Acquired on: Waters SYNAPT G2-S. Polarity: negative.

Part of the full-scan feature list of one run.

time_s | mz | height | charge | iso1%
387 | 495.214 | 3.2e3 | - | -
387 | 527.185 | 3.2e3 | - | -
387 | 578.229 | 3.1e3 | - | -
387 | 299.091 | 2.9e3 | - | -
387 | 485.172 | 2.4e3 | - | -
387 | 342.197 | 2.3e3 | - | -
387 | 359.109 | 1.9e3 | - | -
387 | 450.212 | 1.8e3 | - | -
387 | 507.271 | 1.7e3 | - | -
387 | 723.215 | 1.6e3 | - | -
387 | 569.195 | 1.5e3 | - | -
387 | 535.281 | 1.2e3 | - | -
387 | 721.235 | 1.1e3 | - | -
391 | 347.239 | 5.7e3 | - | -
391 | 335.146 | 5.3e3 | - | -
391 | 433.180 | 4.4e3 | - | -
391 | 573.262 | 4.3e3 | - | -
391 | 385.088 | 4.2e3 | - | -
391 | 341.154 | 4.0e3 | - | -
391 | 417.113 | 4.0e3 | - | -
391 | 323.147 | 3.7e3 | - | -
391 | 229.143 | 3.7e3 | - | -
391 | 259.143 | 3.4e3 | - | -
391 | 469.222 | 3.2e3 | - | -
391 | 316.163 | 3.0e3 | - | -
391 | 287.183 | 2.9e3 | - | -
391 | 479.180 | 2.6e3 | - | -
391 | 384.205 | 2.1e3 | - | -
391 | 495.158 | 2.0e3 | - | -
391 | 501.206 | 1.7e3 | - | -
391 | 297.168 | 1.3e3 | - | -
391 | 455.167 | 1.2e3 | - | -
395 | 431.163 | 5.1e3 | - | -
395 | 327.083 | 4.1e3 | - | -
395 | 470.290 | 3.3e3 | - | -
395 | 389.119 | 3.1e3 | - | -
395 | 541.236 | 2.6e3 | - | -
395 | 265.104 | 2.2e3 | - | -
395 | 521.303 | 2.0e3 | - | -
395 | 555.177 | 2.0e3 | - | -
